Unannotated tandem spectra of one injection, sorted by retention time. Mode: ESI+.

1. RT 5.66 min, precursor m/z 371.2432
109.1008:49; 127.0964:15; 131.0825:20; 135.0040:26; 135.0238:20; 146.0750:21; 150.8371:19; 171.1031:18; 172.1054:19; 187.0661:19; 192.0885:25; 210.0193:16; 223.2038:15; 227.0587:17; 227.1307:32; 228.2357:19; 255.2304:100; 257.9753:12; 268.2681:73; 277.2150:22; 294.2856:24; 306.1919:19; 309.0890:22; 309.9293:17; 311.1318:23; 315.0760:13; 338.3125:25; 341.3464:21; 348.1934:20; 363.8317:12; 365.0284:16; 368.2483:16; 369.2133:21; 369.2660:23; 369.3031:13

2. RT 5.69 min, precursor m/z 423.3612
107.0836:20; 123.0857:20; 157.0941:20; 159.0507:10; 193.1243:15; 199.0965:24; 223.1772:18; 240.1796:20; 249.0860:15; 250.0936:18; 258.1385:10; 265.1235:20; 279.1237:19; 320.2959:100; 320.3794:13; 321.3039:50; 322.2915:22; 323.3391:17; 343.1322:10; 344.1651:19; 363.0049:20; 364.1775:26; 364.2610:14; 371.1988:17; 378.1982:27; 385.1614:13; 393.2371:15; 399.7079:20; 407.3313:13; 420.7383:16; 421.2153:16; 421.2947:30; 423.3563:60

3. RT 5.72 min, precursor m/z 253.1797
96.0918:35; 101.0147:30; 121.9908:38; 137.0595:37; 141.1268:35; 149.0363:15; 169.9688:34; 175.0394:25; 189.7979:37; 191.1823:26; 209.9618:41; 212.1243:20; 216.1751:29; 235.1177:37; 236.1992:32; 237.2341:32; 238.0378:38; 247.8861:27; 251.1270:29; 251.1607:17; 253.1787:100

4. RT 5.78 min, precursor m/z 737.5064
144.0807:12; 190.1243:16; 194.1184:12; 205.1252:13; 210.1146:13; 225.9925:13; 237.2279:13; 243.1402:12; 249.1440:13; 271.2044:14; 277.2648:14; 287.1703:16; 291.2110:14; 326.7871:18; 331.1473:12; 338.7484:14; 348.0859:11; 365.1655:11; 368.9935:17; 371.2447:16; 372.2615:14; 405.2292:13; 434.2751:14; 437.2495:13; 455.2711:18; 470.8370:19; 471.2733:12; 508.3019:13; 532.3322:12; 566.3260:15; 625.3137:13; 632.7455:18; 673.3282:12; 733.4085:12; 735.6252:13; 737.5002:100

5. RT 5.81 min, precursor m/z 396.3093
107.9628:22; 139.1316:19; 172.9578:29; 187.1534:31; 203.2372:21; 211.0851:29; 227.0589:29; 232.0065:22; 246.1846:22; 247.0441:27; 266.2589:24; 277.2153:23; 282.2980:22; 284.2776:43; 295.1982:19; 314.7585:23; 330.0729:33; 336.2844:35; 337.1133:19; 340.3291:19; 353.1614:26; 357.1519:35; 357.2233:12; 361.3017:11; 363.6803:40; 364.1890:19; 367.3137:20; 367.7181:33; 378.2177:36; 379.3254:26; 387.0424:21; 393.2649:21; 394.1811:24; 394.2166:21; 394.3097:46; 396.3052:100

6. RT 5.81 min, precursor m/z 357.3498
109.1010:13; 139.1152:32; 162.0971:44; 188.9819:38; 243.1279:28; 247.1723:37; 255.2269:60; 255.2322:45; 264.2430:29; 274.8810:28; 276.9801:32; 280.9188:27; 282.2783:32; 283.2685:32; 296.9651:29; 297.2464:28; 298.1219:38; 314.2151:37; 317.2987:37; 321.2136:29; 338.3396:32; 339.1259:31; 340.3217:27; 354.1457:47; 355.2364:26; 357.3488:100

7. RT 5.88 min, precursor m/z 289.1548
82.9649:50; 91.9148:24; 123.0394:51; 128.1104:46; 132.8427:43; 146.0920:42; 148.0396:15; 158.1486:15; 177.0250:38; 193.1244:38; 222.9782:40; 233.0925:70; 233.8106:14; 249.1411:16; 258.1483:63; 273.2173:73; 287.1098:51; 289.1585:100

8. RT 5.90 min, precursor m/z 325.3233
97.0783:19; 111.0993:14; 111.1161:24; 122.1514:16; 140.8930:21; 141.1006:25; 142.9413:17; 155.1200:18; 156.1130:21; 156.9521:16; 160.1168:16; 167.1064:16; 177.1283:20; 197.1665:20; 198.1626:16; 203.7568:22; 209.2043:20; 250.1442:17; 257.0719:12; 267.1628:20; 279.1638:19; 281.2917:36; 282.3032:14; 285.2851:12; 296.2856:38; 298.1770:18; 303.2984:15; 307.1821:30; 307.2518:15; 307.3201:24; 308.2963:16; 310.3147:16; 323.1426:19; 325.3223:100

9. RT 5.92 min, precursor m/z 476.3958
156.1131:5; 185.0332:6; 203.9927:6; 208.1090:5; 210.1120:7; 222.9664:9; 229.0847:6; 240.9815:9; 247.0880:5; 283.2637:18; 284.2658:10; 285.2717:5; 298.1255:5; 317.2031:5; 331.6767:7; 352.1302:5; 354.1346:6; 358.1616:5; 369.1327:10; 379.7986:5; 387.1584:5; 388.1541:9; 392.1557:22; 410.1693:9; 411.1804:6; 415.2825:6; 418.9771:5; 428.1745:10; 428.2254:5; 430.1772:6; 435.6785:5; 462.3520:5; 473.0684:4; 474.2508:6; 474.3965:8; 476.3921:100

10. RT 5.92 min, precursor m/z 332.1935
135.0842:56; 184.9358:58; 218.9905:41; 228.1339:49; 230.1552:57; 248.1778:30; 254.2273:33; 256.2462:52; 258.9003:24; 259.2462:30; 270.7264:36; 272.2019:44; 289.1607:70; 290.1663:26; 291.1570:23; 291.1876:33; 292.0882:22; 311.8737:38; 312.7248:26; 313.1831:99; 313.2881:56; 314.0001:34; 314.1976:54; 330.2068:42; 330.3008:31; 330.3362:47; 332.1909:100

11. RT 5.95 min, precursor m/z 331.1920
120.0185:9; 125.0319:25; 149.0607:23; 153.0917:24; 191.1410:23; 251.2405:14; 253.2123:25; 254.2334:16; 257.2313:21; 277.0793:31; 283.0775:25; 289.1518:27; 290.1661:29; 298.3142:18; 312.2742:9; 313.1776:55; 315.1716:38; 316.2253:24; 322.2236:25; 329.1731:29; 329.2056:8; 331.1872:100

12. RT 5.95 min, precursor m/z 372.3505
117.0567:18; 129.0897:28; 130.0502:26; 155.1075:24; 223.1207:18; 235.1421:17; 253.0892:10; 253.2144:90; 253.2493:23; 255.2374:23; 256.0835:8; 256.1982:8; 268.2629:23; 270.2385:11; 281.0887:19; 281.2478:23; 282.2711:38; 292.3125:31; 314.0104:30; 316.2891:12; 329.1586:41; 330.3295:16; 333.1858:25; 333.2221:17; 334.3165:20; 335.3006:25; 336.3253:100; 337.3303:80; 350.2502:23; 353.2249:28; 354.3541:25; 355.3432:21; 366.8484:19; 370.3349:87; 372.3454:71

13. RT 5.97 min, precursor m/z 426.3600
95.0839:16; 109.8985:12; 123.1343:9; 133.0999:15; 143.0887:13; 147.1136:15; 175.0630:11; 189.1596:19; 195.0206:15; 195.1206:12; 206.2240:11; 216.1897:12; 218.1958:18; 222.1823:16; 235.8689:17; 301.0565:8; 307.2568:13; 308.2733:17; 308.2965:16; 309.2686:14; 326.2513:16; 330.1848:14; 335.1574:14; 338.3346:10; 345.1811:8; 349.9039:21; 356.1407:10; 359.0157:11; 359.1930:12; 365.1921:18; 369.1350:11; 397.2131:8; 423.3957:9; 424.3333:13; 424.3667:15; 426.3561:100

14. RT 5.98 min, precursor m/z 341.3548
104.9588:2; 115.1483:2; 120.9535:2; 125.0987:2; 133.0862:3; 156.1826:3; 187.8319:1; 189.0749:2; 193.1576:2; 196.0726:2; 211.1372:2; 219.8777:2; 261.7998:2; 263.2475:2; 270.7230:2; 279.2302:2; 282.2796:2; 283.3087:2; 290.7326:2; 296.2971:13; 297.2971:6; 299.1330:2; 303.1424:2; 306.2445:2; 308.3026:4; 308.3470:2; 309.2923:2; 313.9541:2; 322.7670:2; 323.1962:2; 326.2695:2; 330.3224:2; 339.1741:2; 339.2726:2; 341.3534:100

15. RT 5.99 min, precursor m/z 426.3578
121.0941:12; 127.0741:10; 153.0179:9; 175.1211:9; 182.1533:8; 183.0946:9; 193.0138:9; 238.9477:8; 239.1661:10; 254.2272:7; 275.2044:10; 277.2120:10; 289.1197:7; 289.1806:7; 295.3213:9; 296.2968:9; 300.0596:10; 302.2318:10; 303.1494:8; 307.2587:19; 307.3215:12; 308.2572:7; 321.1993:9; 327.0644:8; 334.3930:7; 341.2034:10; 349.1377:8; 358.1567:9; 370.2104:14; 388.3316:9; 396.1749:8; 397.8324:10; 411.2610:9; 423.7236:7; 424.3834:11; 426.3563:100

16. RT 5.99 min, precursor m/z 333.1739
160.0966:21; 172.9211:21; 220.0991:26; 241.7243:26; 252.8361:17; 253.2134:100; 254.2153:30; 268.0903:14; 274.9305:16; 285.1204:6; 290.1696:6; 301.1085:30; 315.1824:18; 316.1901:21; 325.6803:22; 331.1512:19; 331.1887:53

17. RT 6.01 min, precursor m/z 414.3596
109.1051:8; 133.0632:5; 133.0838:5; 136.9268:5; 175.1105:7; 207.1740:6; 211.9330:5; 239.1168:6; 241.1490:6; 243.0910:5; 243.1247:6; 251.1996:5; 254.1922:9; 254.2144:7; 274.0072:6; 276.2353:6; 280.2320:7; 282.2845:6; 295.2615:40; 297.2703:5; 308.2396:6; 313.1646:7; 314.1127:6; 318.1570:8; 344.0913:5; 355.1532:15; 357.1527:5; 358.1378:5; 371.1375:7; 371.1835:7; 378.3337:6; 398.8574:8; 409.7246:5; 411.3456:7; 412.3253:10; 414.3590:100

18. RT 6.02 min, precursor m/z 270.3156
121.1023:7; 122.0458:10; 204.1005:17; 211.9765:10; 217.2005:11; 224.1207:10; 226.1482:12; 232.1671:11; 234.1941:12; 235.2032:11; 238.1453:15; 253.2116:33; 270.3173:100

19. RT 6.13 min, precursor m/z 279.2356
95.0840:60; 119.0873:51; 146.1161:70; 161.1585:37; 165.0496:56; 165.1339:63; 175.1449:54; 195.1348:39; 207.1799:51; 219.9781:61; 223.1685:19; 236.0496:33; 243.2180:46; 256.0201:14; 257.8191:31; 258.7818:29; 259.1534:56; 261.1884:36; 261.2174:100; 263.1831:64; 263.2313:50; 277.0630:47; 277.1956:56

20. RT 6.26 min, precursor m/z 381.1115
143.1102:95; 148.1848:36; 166.9776:82; 240.9018:20; 278.2769:76; 295.2629:82; 296.3137:31; 298.2455:55; 299.2567:62; 318.7322:31; 320.2582:56; 321.2669:58; 321.9271:67; 325.1631:58; 327.1650:55; 338.1516:91; 339.1661:60; 340.1600:53; 341.2088:62; 348.1899:76; 359.2156:60; 361.1834:100; 361.2590:25; 363.3044:84; 365.2111:47; 365.3252:95; 366.3568:58; 379.2089:56; 381.1124:98

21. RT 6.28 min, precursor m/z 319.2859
133.0839:100; 151.0979:92; 151.8115:21; 153.1055:47; 201.9710:57; 239.0092:24; 239.7758:37; 245.2207:46; 257.1420:46; 263.2378:55; 267.0974:30; 273.2205:41; 301.1982:37; 317.1711:40; 317.2139:96

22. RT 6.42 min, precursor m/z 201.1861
108.0413:18; 111.0804:23; 115.0820:16; 123.1166:17; 160.9891:21; 161.0977:26; 163.1499:19; 182.9599:26; 201.1864:100

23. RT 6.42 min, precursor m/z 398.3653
109.0614:4; 121.0990:5; 160.1242:4; 169.9532:4; 179.0776:4; 199.0628:3; 201.1177:4; 232.9714:3; 236.2665:3; 249.7287:4; 261.1560:3; 269.1959:3; 280.1553:4; 282.2716:3; 296.2932:7; 301.1486:6; 302.1383:3; 309.1347:5; 309.2786:18; 310.2841:4; 310.3073:6; 328.1973:4; 335.1138:4; 336.3901:3; 337.9504:3; 339.1573:4; 339.1991:5; 358.1942:3; 367.3517:3; 370.7159:4; 388.6805:3; 391.2625:3; 396.3329:3; 398.3636:100

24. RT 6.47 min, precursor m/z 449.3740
123.1144:3; 126.0586:4; 148.0152:3; 149.0946:4; 166.1326:5; 184.9437:3; 215.1055:3; 221.1373:3; 237.7676:3; 245.1395:4; 252.0549:3; 254.1508:4; 267.1199:3; 293.1414:3; 297.1638:3; 305.6803:4; 306.6692:3; 346.3148:4; 360.1855:4; 369.2993:3; 373.2409:4; 377.0997:3; 379.7361:4; 382.1831:4; 383.1486:3; 385.7160:3; 391.3589:5; 401.2450:3; 402.1584:3; 415.2576:5; 422.9125:3; 427.2288:4; 446.3821:3; 446.8687:4; 447.8621:4; 449.3707:100

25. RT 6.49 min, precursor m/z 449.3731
86.0528:12; 123.0812:14; 137.1294:13; 156.0755:14; 166.0864:16; 177.9501:16; 202.0726:13; 210.1261:13; 211.1283:14; 221.1216:14; 232.1276:22; 235.8169:14; 250.1218:17; 255.0049:13; 259.1626:19; 276.1524:16; 295.1637:16; 307.2689:13; 307.7505:14; 321.1669:15; 323.6683:15; 324.3242:14; 341.2141:18; 355.2248:16; 365.1510:15; 386.1891:16; 390.1923:13; 390.7035:12; 401.1688:16; 406.1711:22; 419.2454:15; 446.3721:25; 446.4271:14; 447.2168:15; 447.3063:13; 449.3733:100

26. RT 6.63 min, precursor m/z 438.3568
109.0989:8; 115.0543:8; 121.0673:18; 126.0576:12; 132.0998:9; 133.1068:10; 147.1305:8; 165.0884:16; 166.0917:10; 180.9413:12; 205.0228:8; 221.1336:19; 227.1315:10; 231.8671:14; 247.1035:11; 247.2063:9; 259.1276:9; 271.1527:13; 291.2301:18; 291.8126:9; 306.1365:11; 308.8375:8; 309.2863:11; 309.3168:10; 315.1816:94; 334.7934:8; 371.1644:9; 374.2649:8; 390.7078:10; 397.4355:15; 399.2387:9; 423.0029:9; 436.2600:16; 436.3057:9; 436.4304:9; 438.3566:100

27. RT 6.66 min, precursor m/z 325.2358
98.9849:14; 129.0853:15; 203.9897:12; 209.1466:11; 211.2094:19; 257.3143:9; 267.2665:16; 282.3214:14; 285.2799:12; 287.1873:11; 307.1918:8; 313.6685:15; 323.2176:16; 323.2498:6; 325.2325:100

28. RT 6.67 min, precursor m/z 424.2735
97.0991:8; 241.1522:8; 258.1962:8; 265.1690:7; 272.1952:7; 286.9480:8; 295.2016:7; 298.1700:8; 322.1880:8; 322.3024:8; 324.2632:7; 324.3257:21; 336.3100:9; 349.1931:9; 354.7227:12; 357.0315:7; 361.1647:8; 384.2014:8; 385.1681:10; 386.1848:9; 403.3609:8; 413.2854:13; 417.2876:8; 420.2692:8; 421.2608:7; 421.2898:7; 422.3589:15; 424.2708:100

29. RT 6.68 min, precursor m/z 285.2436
111.1266:35; 159.0935:64; 191.1796:100; 202.9706:20; 231.1525:72; 232.9411:28; 265.2468:58; 283.1580:45

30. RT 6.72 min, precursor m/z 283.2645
109.0446:43; 193.1655:25; 215.0323:38; 240.2687:66; 241.2661:28; 244.2396:45; 245.2296:43; 247.1625:37; 265.2657:50; 268.1745:25; 281.1551:35; 283.2609:100

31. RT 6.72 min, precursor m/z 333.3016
111.1159:51; 126.1512:63; 145.0209:51; 158.9702:51; 179.1839:63; 189.0417:25; 224.8926:13; 233.0713:39; 240.2379:37; 299.0946:67; 300.1142:46; 300.1487:19; 302.1136:35; 311.2899:56; 319.0801:62; 331.1033:43; 331.2244:100

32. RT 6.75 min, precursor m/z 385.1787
130.1500:6; 133.0860:13; 136.0269:4; 141.0771:5; 157.1214:11; 186.2123:8; 224.8599:5; 245.0646:7; 266.2456:3; 284.2604:5; 302.1484:9; 311.2957:5; 312.2880:6; 323.1965:10; 324.3308:7; 338.3417:7; 342.2140:14; 343.2104:8; 344.2461:8; 352.4022:3; 383.1873:8; 383.3629:8; 383.3991:9; 385.1767:100

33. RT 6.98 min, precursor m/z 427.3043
125.1319:2; 131.0028:2; 144.9587:2; 146.1159:2; 194.1627:2; 231.1371:2; 237.7707:2; 253.7354:2; 258.9095:2; 275.7888:2; 293.2010:3; 301.1703:2; 311.2936:15; 312.3022:3; 315.2775:2; 324.3202:5; 331.2668:2; 335.0226:2; 335.8864:2; 342.2810:2; 347.8556:2; 365.0247:2; 366.7453:2; 370.9571:2; 374.7190:2; 385.1686:4; 386.1930:2; 391.9790:2; 411.3657:3; 417.9750:2; 424.8135:2; 425.2172:16; 425.2808:3; 427.3035:100

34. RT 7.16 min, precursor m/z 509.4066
86.0769:27; 95.0885:39; 102.0656:34; 113.1328:32; 128.9655:26; 133.0856:100; 145.8540:29; 146.0921:39; 155.0978:34; 175.1212:36; 177.1155:54; 199.1219:32; 205.0942:39; 221.1397:49; 236.1536:31; 239.1601:32; 265.1692:26; 284.2610:32; 285.2113:30; 311.2954:36; 312.3062:34; 327.2064:82; 328.2101:35; 343.1326:27; 369.3037:50; 371.2261:73; 387.1976:27; 389.2344:24; 407.2715:27; 421.3553:26; 443.0829:29; 449.2663:26; 466.3832:24; 507.2802:32; 507.3209:29; 509.4097:91

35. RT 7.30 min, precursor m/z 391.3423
113.9416:3; 125.1008:28; 133.0876:35; 141.1646:29; 150.8982:18; 159.1159:31; 180.9733:25; 195.1180:26; 196.1282:26; 245.1426:31; 250.9535:4; 253.1904:25; 285.2747:22; 286.2739:16; 295.2594:26; 310.2062:23; 321.2026:21; 347.3288:16; 351.2564:25; 353.2621:23; 389.2613:18; 391.3376:100

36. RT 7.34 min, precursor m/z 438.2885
133.0853:74; 151.1159:34; 177.1084:50; 188.0965:44; 193.1243:37; 209.1258:40; 239.1414:38; 254.0082:37; 280.2086:31; 286.2706:26; 301.2119:30; 305.1483:30; 358.3223:30; 368.2027:41; 371.3253:34; 379.2942:28; 393.3516:42; 399.3260:29; 401.1256:31; 413.1880:29; 414.7591:49; 417.3360:42; 419.3230:40; 421.3875:31; 427.8009:33; 435.3708:100; 435.4413:29; 436.2818:52; 436.3722:34; 436.4303:37

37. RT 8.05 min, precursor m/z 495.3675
116.0534:4; 135.0024:6; 165.1697:4; 227.1250:4; 240.2785:4; 242.2104:3; 255.1451:5; 259.8618:3; 270.3177:4; 293.2116:3; 303.3539:4; 311.2871:4; 312.0002:3; 321.0211:4; 343.3537:5; 359.0387:3; 379.2597:4; 380.2758:4; 381.2986:4; 381.9619:5; 393.3519:3; 395.1854:3; 431.8364:4; 442.4211:3; 444.4075:3; 449.2704:4; 457.1164:4; 464.1038:3; 479.3000:4; 491.9431:4; 492.3320:8; 493.1971:3; 493.3560:7; 493.5511:3; 495.3666:100

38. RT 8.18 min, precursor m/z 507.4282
111.1160:13; 123.1409:17; 125.1302:17; 127.1489:18; 128.1531:18; 133.0869:54; 135.1002:17; 141.1670:23; 177.1121:62; 188.1060:17; 195.1233:26; 221.1397:15; 222.1408:13; 225.2512:13; 239.1438:15; 283.1768:56; 284.1806:13; 311.2945:16; 313.3069:32; 314.3146:13; 330.9844:14; 357.3400:15; 358.3542:17; 367.2524:15; 377.3394:13; 382.3142:13; 461.3721:15; 463.3990:15; 464.2362:13; 473.3233:14; 498.9102:14; 504.3569:19; 505.3543:49; 505.5330:13; 507.4249:100

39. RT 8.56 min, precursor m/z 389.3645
91.0582:10; 98.0999:15; 111.1245:14; 113.1329:32; 115.0693:13; 117.0481:11; 117.0906:93; 118.1271:15; 127.1459:23; 129.9573:16; 141.1626:16; 149.0209:19; 156.1852:35; 157.9485:12; 158.1161:18; 175.1362:17; 193.1438:16; 197.2251:42; 198.2312:16; 213.2227:18; 215.7746:14; 230.1099:15; 255.2700:100; 256.2756:16; 258.2219:11; 273.2930:11; 300.1838:13; 312.3835:12; 313.3118:69; 314.3195:15; 357.1934:13; 371.3446:13; 387.3010:12; 387.3441:12; 387.4107:17; 389.3626:42

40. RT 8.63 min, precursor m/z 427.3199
91.0525:4; 135.1118:4; 139.0306:4; 155.8520:3; 158.0584:3; 164.9855:4; 179.0004:3; 226.9480:4; 256.9314:3; 263.0731:4; 263.9615:3; 267.9957:4; 275.7097:4; 280.1987:4; 296.1973:4; 298.2628:4; 302.1314:4; 322.8348:3; 324.3419:3; 329.1587:3; 336.8940:4; 378.9804:3; 382.2456:3; 382.6504:3; 385.0912:4; 399.9109:4; 408.3562:2; 409.1247:4; 424.4653:3; 425.2821:3; 425.3883:2; 425.4622:4; 427.3182:100

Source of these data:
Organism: Homo sapiens
Mass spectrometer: maXis
Study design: Skin swabs from many body sites of two healthy volunteers were analysed by LC-MS/MS to map the molecular composition of the skin surface in 3D. Beauty products used by the subjects and blanks are also included.
Sample: material: skin swab; clinical group: healthy; extract: ethanol-water (1:1); method: electrospray ionization (positive), C18 reverse phase, maXis Impact
Dataset: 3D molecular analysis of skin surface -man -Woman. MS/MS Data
